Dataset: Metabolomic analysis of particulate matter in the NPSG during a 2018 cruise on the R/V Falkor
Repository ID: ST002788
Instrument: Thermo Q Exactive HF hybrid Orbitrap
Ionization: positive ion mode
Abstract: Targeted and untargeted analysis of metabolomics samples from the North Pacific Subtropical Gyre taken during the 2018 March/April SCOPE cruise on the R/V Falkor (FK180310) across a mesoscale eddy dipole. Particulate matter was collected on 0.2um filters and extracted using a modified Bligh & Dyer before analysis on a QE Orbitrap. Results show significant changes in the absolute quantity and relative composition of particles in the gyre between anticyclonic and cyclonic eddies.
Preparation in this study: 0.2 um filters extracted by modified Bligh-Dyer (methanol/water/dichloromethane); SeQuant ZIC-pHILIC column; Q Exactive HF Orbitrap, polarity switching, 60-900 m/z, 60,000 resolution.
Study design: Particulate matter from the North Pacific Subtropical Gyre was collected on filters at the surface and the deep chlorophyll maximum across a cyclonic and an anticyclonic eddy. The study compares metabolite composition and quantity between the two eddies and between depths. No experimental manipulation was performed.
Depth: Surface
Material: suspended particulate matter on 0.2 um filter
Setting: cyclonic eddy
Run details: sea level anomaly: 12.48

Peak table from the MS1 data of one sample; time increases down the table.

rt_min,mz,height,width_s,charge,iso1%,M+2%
16.26,397.972,4.6e4,157,-,-,-
16.27,167.071,4.0e4,14,-,-,-
16.30,184.105,3.8e4,28,-,-,-
16.30,438.998,3.6e4,31,-,-,-
16.32,101.071,2.8e5,5,-,-,-
16.32,73.077,2.5e5,7,-,-,-
16.32,99.056,2.5e5,4,-,-,-
16.32,98.072,2.3e5,4,-,-,-
16.32,69.045,2.0e5,4,-,-,-
16.32,64.017,1.9e5,4,-,-,-
16.32,223.987,1.7e5,4,-,-,-
16.32,221.023,1.6e5,5,-,-,-
16.32,89.072,1.6e5,4,-,-,-
16.32,179.997,1.5e5,5,-,-,-
16.32,195.975,1.5e5,7,-,-,-
16.32,219.990,1.4e5,5,-,-,-
16.32,80.980,1.3e5,3,-,-,-
16.32,126.066,1.2e5,30,-,-,-
16.32,84.056,1.2e5,25,-,-,-
16.32,115.087,1.2e5,79,-,-,-
16.32,103.087,1.1e5,7,-,-,-
16.32,272.970,1.1e5,5,-,-,-
16.32,131.118,1.0e5,302,-,-,-
16.32,87.056,9.1e4,14,-,-,-
16.32,90.092,8.7e4,29,-,-,-
16.32,267.977,8.5e4,4,-,-,-
16.32,154.948,8.2e4,8,-,-,-
16.32,140.082,7.4e4,121,-,-,-
16.32,112.051,6.9e4,215,-,-,-
16.32,105.066,5.3e4,16,-,-,-
16.32,138.066,5.2e4,7,-,-,-
16.32,128.071,4.8e4,214,-,-,-
16.32,236.953,4.7e4,11,-,-,-
16.32,97.040,4.2e4,49,-,-,-
16.33,143.011,9.7e4,378,-,-,-
16.33,146.081,7.7e4,270,-,-,-
16.33,308.991,5.2e4,137,-,-,-
16.33,209.154,4.7e4,44,-,-,-
16.33,229.107,4.5e4,127,-,-,-
16.33,183.033,3.8e4,31,-,-,-
16.35,496.918,4.1e4,16,-,-,-
16.35,197.995,3.8e4,38,-,-,-
16.35,96.089,3.7e4,7,-,-,-
16.36,272.150,3.7e4,5,-,-,-
16.39,231.123,4.1e4,15,-,-,-
16.39,279.159,3.7e4,20,-,-,-
16.39,187.144,3.7e4,59,-,-,-
16.42,140.082,4.4e4,5,-,-,-
16.42,232.119,4.2e4,60,-,-,-
16.42,210.113,3.8e4,21,-,-,-
16.44,414.981,6.2e4,257,-,-,-
16.44,311.185,3.7e4,6,-,-,-
16.45,232.191,3.9e4,51,-,-,-
16.47,318.112,4.6e4,105,-,-,-
16.47,394.244,3.9e4,56,-,-,-
16.51,90.056,4.0e4,5,-,-,-
16.51,149.133,3.7e4,46,-,-,-
16.51,137.060,3.6e4,110,-,-,-
16.53,106.038,4.1e4,111,-,-,-
16.53,83.050,4.1e4,144,-,-,-
16.53,165.128,4.0e4,35,-,-,-
16.53,244.191,3.6e4,15,-,-,-
16.54,239.164,5.0e4,52,-,-,-
16.54,167.154,4.6e4,17,-,-,-
16.54,179.143,4.1e4,183,-,-,-
16.56,108.081,3.7e4,21,-,-,-
16.57,165.064,8.5e4,10,-,-,-
16.59,316.176,3.9e4,76,-,-,-
16.61,245.139,4.7e4,128,-,-,-
16.67,287.149,3.8e4,16,-,-,-
16.67,179.054,3.6e4,14,-,-,-
16.74,236.149,3.7e4,22,-,-,-
16.76,382.244,4.5e4,69,-,-,-
16.77,167.071,4.7e4,61,-,-,-
16.77,191.107,4.4e4,9,-,-,-
16.77,178.123,4.2e4,24,-,-,-
16.77,152.128,4.0e4,46,-,-,-
16.77,154.948,3.9e4,16,-,-,-
16.77,167.143,3.7e4,26,-,-,-
16.79,140.082,5.7e4,67,-,-,-
16.79,292.139,4.0e4,19,-,-,-
16.79,261.133,3.9e4,19,-,-,-
16.79,231.123,3.9e4,22,-,-,-
16.79,241.004,3.8e4,20,-,-,-
16.79,259.118,3.7e4,8,-,-,-
16.79,242.139,3.7e4,15,-,-,-
16.80,112.087,3.6e4,112,-,-,-
16.82,140.067,4.6e4,191,-,-,-
16.83,165.064,8.5e4,15,-,-,-
16.83,176.122,4.4e4,30,-,-,-
16.83,209.154,3.8e4,7,-,-,-
16.83,143.107,3.8e4,98,-,-,-
16.85,398.968,5.2e4,16,-,-,-
16.85,256.264,4.7e4,83,-,-,-
16.85,315.180,4.0e4,5,-,-,-
16.85,406.244,3.8e4,54,-,-,-
16.85,279.159,3.8e4,14,-,-,-
16.86,218.003,3.9e4,17,-,-,-
16.86,279.002,3.9e4,18,-,-,-
16.86,329.964,3.7e4,18,-,-,-
16.88,374.217,3.8e4,32,-,-,-
16.89,183.033,4.6e4,6,-,-,-
16.91,156.983,1.2e5,336,-,-,-
16.91,241.155,4.3e4,50,-,-,-
16.91,214.144,3.7e4,21,-,-,-
16.91,179.054,3.6e4,10,-,-,-
16.92,244.191,4.0e4,15,-,-,-
16.92,140.107,3.7e4,14,-,-,-
16.94,251.128,4.0e4,52,-,-,-
16.94,210.113,3.8e4,44,-,-,-
16.95,224.128,4.3e4,24,-,-,-
16.95,142.123,4.2e4,150,-,-,-
17.03,311.185,3.9e4,26,-,-,-
17.05,243.017,5.1e4,39,-,-,-
17.05,185.154,4.0e4,5,-,-,-
17.05,153.128,3.9e4,60,-,-,-
17.05,136.076,3.9e4,5,-,-,-
17.05,232.119,3.8e4,25,-,-,-
17.05,175.112,3.6e4,53,-,-,-
17.06,366.212,4.4e4,39,-,-,-
17.06,173.117,3.9e4,50,-,-,-
17.09,130.159,4.5e4,229,-,-,-
17.09,105.954,4.1e4,58,-,-,-
17.12,183.036,4.1e4,15,-,-,-
17.14,89.060,3.9e4,6,-,-,-
17.14,231.123,3.7e4,12,-,-,-
17.14,224.128,3.6e4,9,-,-,-
17.15,101.985,9.2e4,373,-,-,-
17.15,242.020,6.7e4,266,-,-,-
17.15,297.049,3.9e4,12,-,-,-
17.15,297.170,3.8e4,7,-,-,-
17.17,278.212,3.8e4,19,-,-,-
17.17,136.076,3.6e4,29,-,-,-
17.18,216.006,9.6e4,127,-,-,-
17.18,228.131,3.7e4,21,-,-,-
17.18,196.133,3.7e4,35,-,-,-
17.21,183.034,4.4e4,36,-,-,-
17.21,329.965,3.8e4,19,-,-,-
17.23,127.112,3.9e4,112,-,-,-
17.23,106.038,3.8e4,148,-,-,-
17.26,173.117,3.9e4,58,-,-,-
17.26,279.001,3.7e4,20,-,-,-
17.26,242.139,3.6e4,25,-,-,-
17.27,398.968,4.5e4,88,-,-,-
17.35,165.064,9.6e4,7,-,-,-
17.35,167.143,3.6e4,30,-,-,-
17.36,96.045,4.9e4,264,-,-,-
17.38,72.081,2.0e5,237,-,-,-
17.38,96.056,3.8e4,4,-,-,-
17.38,329.964,3.6e4,12,-,-,-
17.39,257.933,5.2e4,14,-,-,-
17.39,273.133,4.1e4,46,-,-,-
17.41,83.039,4.8e4,14,-,-,-
17.43,192.954,4.4e4,16,-,-,-
17.43,199.133,4.4e4,79,-,-,-
17.44,177.091,4.2e4,80,-,-,-
17.44,119.069,3.9e4,159,-,-,-
17.44,102.128,3.8e4,199,-,-,-
17.44,117.091,3.7e4,12,-,-,-
17.44,310.310,3.6e4,7,-,-,-
17.44,152.082,3.6e4,39,-,-,-
17.44,338.217,3.6e4,14,-,-,-
17.46,115.557,4.3e4,29,-,-,-
17.46,243.017,3.9e4,86,-,-,-
17.47,144.052,5.3e4,367,-,-,-
17.47,228.123,3.9e4,46,-,-,-
17.47,279.159,3.9e4,11,-,-,-
17.47,185.154,3.7e4,103,-,-,-
17.55,165.128,4.1e4,7,-,-,-
17.55,390.212,3.7e4,10,-,-,-
17.55,256.264,3.7e4,5,-,-,-
17.56,316.000,4.0e4,25,-,-,-
17.64,190.957,1.2e5,270,-,-,-
17.65,165.064,8.8e4,12,-,-,-
17.65,232.984,7.9e4,212,-,-,-
17.67,232.191,3.6e4,14,-,-,-
17.68,279.002,4.4e4,31,-,-,-
17.68,438.998,4.0e4,11,-,-,-
17.68,172.097,3.9e4,31,-,-,-
17.73,142.123,3.9e4,24,-,-,-
17.74,316.212,3.8e4,112,-,-,-
17.76,222.149,3.6e4,15,-,-,-
17.79,159.016,1.6e5,360,-,-,-
17.79,280.264,1.1e5,438,-,-,-
17.79,269.175,3.9e4,14,-,-,-
17.79,239.164,3.9e4,89,-,-,-
17.80,115.557,4.6e4,34,-,-,-
17.82,329.964,3.9e4,33,-,-,-
17.83,232.119,3.7e4,24,-,-,-
17.88,220.118,4.0e4,20,-,-,-
17.88,91.030,3.8e4,26,-,-,-
17.91,454.961,3.9e4,17,-,-,-
17.94,157.980,1.4e5,345,-,-,-
17.96,256.264,4.9e4,28,-,-,-
17.97,142.002,1.5e5,361,-,-,-
18.00,212.986,4.2e4,118,-,-,-
18.03,152.082,3.9e4,80,-,-,-
18.03,123.394,3.7e4,41,-,-,-
18.05,183.032,3.8e4,36,-,-,-
18.12,496.918,5.0e4,99,-,-,-
18.12,153.074,3.8e4,60,-,-,-
18.14,309.041,1.0e5,79,-,-,-
18.14,192.062,9.7e4,297,-,-,-
18.14,284.988,8.7e4,358,-,-,-
18.15,157.028,1.0e5,347,-,-,-
18.15,396.970,8.9e4,290,-,-,-
18.17,352.233,4.0e4,38,-,-,-
18.20,199.181,3.8e4,19,-,-,-
18.25,142.048,4.7e4,79,-,-,-
18.26,105.954,4.2e4,159,-,-,-
18.28,119.036,6.3e4,177,-,-,-
18.28,328.978,6.3e4,162,-,-,-
18.28,183.035,4.2e4,74,-,-,-
18.34,99.532,8.7e4,27,-,-,-
18.35,134.999,8.2e4,39,-,-,-
18.35,258.134,4.5e4,21,-,-,-
18.35,167.071,3.9e4,13,-,-,-
18.37,367.094,9.0e4,33,-,-,-
18.38,411.989,4.7e4,67,-,-,-
18.43,114.956,1.5e5,243,-,-,-
18.43,165.128,4.0e4,9,-,-,-
18.43,256.264,3.6e4,24,-,-,-
18.46,240.998,1.2e5,338,-,-,-
18.46,245.139,4.2e4,47,-,-,-
18.52,364.197,3.7e4,73,-,-,-
18.54,125.020,1.3e5,125,-,-,-
18.55,160.013,1.8e5,363,-,-,-
18.55,132.966,1.4e5,109,-,-,-
18.55,116.989,8.7e4,33,-,-,-
18.55,172.097,3.6e4,70,-,-,-
18.61,136.076,3.9e4,59,-,-,-
18.63,101.028,7.9e4,112,-,-,-
18.66,102.536,5.1e4,162,-,-,-
18.66,115.557,4.3e4,32,-,-,-
18.67,103.087,4.6e4,154,-,-,-
18.69,167.050,3.6e4,9,-,-,-
18.72,143.030,2.6e5,131,-,-,-
18.73,165.064,8.6e4,24,-,-,-
18.73,130.967,6.0e4,145,-,-,-
18.73,173.117,4.1e4,69,-,-,-
18.73,228.123,3.6e4,51,-,-,-
18.73,256.264,3.6e4,32,-,-,-
18.78,153.128,3.6e4,43,-,-,-
18.79,220.118,4.1e4,48,-,-,-
18.79,212.986,3.7e4,89,-,-,-
18.79,258.134,3.6e4,34,-,-,-
18.81,87.056,4.0e4,31,-,-,-
18.84,178.123,3.6e4,25,-,-,-
18.86,168.044,2.2e5,381,1,14,-
18.86,308.991,4.2e4,48,-,-,-
18.90,182.024,1.9e5,126,-,-,-
18.90,140.082,4.9e4,5,-,-,-
18.90,112.087,4.2e4,33,-,-,-
18.90,313.144,4.1e4,37,-,-,-
18.92,171.959,8.4e4,245,-,-,-
18.92,249.185,4.8e4,140,-,-,-
18.92,184.057,4.1e4,68,-,-,-
18.93,140.997,1.2e5,120,-,-,-
18.93,120.033,7.4e4,235,-,-,-
18.93,98.991,5.1e4,37,-,-,-
18.95,224.037,9.0e4,112,-,-,-
18.96,320.171,3.7e4,65,-,-,-
18.96,145.935,3.6e4,48,-,-,-
18.98,130.933,9.7e4,196,-,-,-
18.98,110.009,6.8e4,321,-,-,-
18.98,159.008,4.2e4,73,-,-,-
19.01,75.100,4.0e4,88,-,-,-
19.02,99.041,5.2e4,284,-,-,-
19.02,142.048,4.7e4,39,-,-,-
19.02,244.191,4.1e4,8,-,-,-
19.04,123.010,3.7e4,19,-,-,-
19.05,153.033,1.1e5,336,-,-,-
19.17,98.991,5.6e4,10,-,-,-
19.17,199.133,3.6e4,66,-,-,-
19.19,238.988,1.1e5,134,-,-,-
19.19,176.026,9.2e4,320,-,-,-
19.19,145.028,5.0e4,69,-,-,-
19.19,104.908,4.8e4,229,-,-,-
19.19,143.107,3.7e4,58,-,-,-
19.19,169.134,3.7e4,71,-,-,-
19.21,356.280,3.6e4,20,-,-,-
19.30,173.993,1.5e5,336,-,-,-
19.30,141.014,3.7e4,15,-,-,-
19.31,98.991,7.0e4,9,-,-,-
19.31,212.939,6.0e4,95,-,-,-
19.31,214.972,5.0e4,104,-,-,-
19.31,166.098,4.2e4,46,-,-,-
19.33,253.965,8.4e4,86,-,-,-
19.34,112.084,3.6e4,113,-,-,-
19.39,119.069,4.5e4,26,-,-,-
19.39,256.264,3.8e4,12,-,-,-
19.40,143.055,8.6e4,389,-,-,-
19.40,98.991,5.6e4,4,-,-,-
19.40,140.067,4.4e4,90,-,-,-
19.42,99.988,3.9e4,14,-,-,-
19.46,238.951,5.6e4,55,-,-,-
19.46,352.197,3.9e4,16,-,-,-
19.46,137.056,3.7e4,25,-,-,-
19.48,237.987,2.7e5,178,-,-,-
19.48,98.991,6.7e4,5,-,-,-
19.48,140.082,5.0e4,37,-,-,-
19.49,199.181,4.1e4,37,-,-,-
19.49,127.112,3.7e4,74,-,-,-
19.54,128.020,9.2e4,165,-,-,-
19.54,137.981,3.8e4,35,-,-,-
19.54,165.128,3.7e4,24,-,-,-
19.56,239.985,1.0e5,154,-,-,-
19.56,180.102,4.1e4,113,-,-,-
19.56,143.107,3.6e4,25,-,-,-
19.57,318.112,3.9e4,102,-,-,-
19.57,121.065,3.8e4,27,-,-,-
19.59,152.082,3.8e4,33,-,-,-
19.59,241.107,3.6e4,82,-,-,-
19.60,149.060,5.0e4,49,-,-,-
19.63,345.916,3.9e4,22,-,-,-
19.63,181.994,3.7e4,71,-,-,-
19.63,122.689,3.6e4,21,-,-,-
19.71,98.991,7.9e4,16,-,-,-
19.71,83.039,4.6e4,111,-,-,-
19.74,237.954,5.8e4,53,-,-,-
19.74,411.989,5.5e4,13,-,-,-
19.74,274.274,5.3e4,16,-,-,-
19.74,332.207,4.0e4,29,-,-,-
19.74,346.223,3.9e4,38,-,-,-
19.74,179.143,3.9e4,20,-,-,-
19.74,290.269,3.6e4,24,-,-,-
19.75,167.013,1.1e5,255,-,-,-
19.75,303.959,5.8e4,62,-,-,-
19.75,173.117,3.7e4,21,-,-,-
19.75,143.040,3.6e4,45,-,-,-
19.80,183.036,3.6e4,10,-,-,-
19.81,98.991,7.0e4,5,-,-,-
19.83,258.134,3.6e4,8,-,-,-
19.84,236.953,1.4e5,67,-,-,-
19.84,138.066,3.8e4,22,-,-,-
19.86,125.986,6.5e4,125,-,-,-
19.88,302.925,1.0e5,19,-,-,-
19.88,106.038,3.9e4,16,-,-,-
19.89,108.081,3.6e4,11,-,-,-
19.91,304.923,4.5e4,10,-,-,-
19.91,369.898,4.3e4,6,-,-,-
19.92,223.987,1.7e5,68,-,-,-
19.92,179.997,1.3e5,78,-,-,-
19.92,303.926,5.5e4,34,-,-,-
19.92,222.024,4.8e4,73,-,-,-
19.92,328.904,4.7e4,29,-,-,-
19.94,154.948,1.3e5,56,-,-,-
19.94,116.071,1.2e5,427,-,-,-
19.94,237.001,3.6e4,11,-,-,-
19.95,225.984,5.4e4,48,-,-,-
19.95,223.021,5.0e4,53,-,-,-
19.97,221.023,1.6e5,74,-,-,-
19.97,180.998,4.6e4,29,-,-,-
19.97,172.959,3.7e4,29,-,-,-
19.98,195.975,2.2e5,61,-,-,-
19.98,267.977,1.0e5,44,-,-,-
19.98,224.988,4.9e4,72,-,-,-
20.00,178.963,2.2e5,17,-,-,-
20.00,222.953,1.8e5,21,-,-,-
20.00,289.958,7.7e4,15,-,-,-
20.00,78.956,6.2e4,19,-,-,-
20.00,222.917,4.4e4,12,-,-,-
20.01,223.953,5.0e4,14,-,-,-
20.03,196.973,1.0e5,18,-,-,-
20.03,245.969,9.3e4,22,-,-,-
20.03,150.001,9.1e4,24,-,-,-
20.03,239.964,6.4e4,43,-,-,-
20.03,220.953,6.2e4,17,-,-,-
20.04,98.991,2.5e5,20,-,-,-
20.04,224.950,6.0e4,17,-,-,-
20.04,261.913,4.8e4,5,-,-,-
20.04,289.925,4.7e4,8,-,-,-
20.04,290.269,4.0e4,5,-,-,-
20.04,299.148,3.7e4,6,-,-,-
20.06,219.956,8.1e4,15,-,-,-
20.07,261.946,1.6e5,15,-,-,-
20.07,288.924,1.4e5,18,-,-,-
20.07,368.897,7.9e4,19,-,-,-
20.07,204.942,7.9e4,16,-,-,-
20.09,148.967,1.3e5,34,-,-,-
20.09,180.960,7.9e4,13,-,-,-
20.09,163.996,7.8e4,17,-,-,-
20.09,206.915,6.0e4,7,-,-,-
20.09,87.056,5.5e4,23,-,-,-
20.09,75.100,4.2e4,47,-,-,-
20.10,218.955,2.5e5,22,-,-,-
20.10,179.964,5.7e4,16,-,-,-
20.12,326.884,1.8e5,23,-,-,-
20.12,310.906,1.4e5,17,-,-,-
20.12,300.905,1.4e5,18,-,-,-
20.12,392.855,1.4e5,30,-,-,-
20.12,483.844,9.3e4,22,-,-,-
20.12,378.876,7.4e4,16,-,-,-
20.12,313.997,6.7e4,7,-,-,-
20.12,184.920,6.6e4,13,-,-,-
20.12,670.756,6.5e4,5,-,-,-
20.12,377.879,5.3e4,12,-,-,-
20.13,286.924,2.3e5,20,-,-,-
20.13,174.946,1.3e5,26,-,-,-
20.13,123.986,5.9e4,10,-,-,-
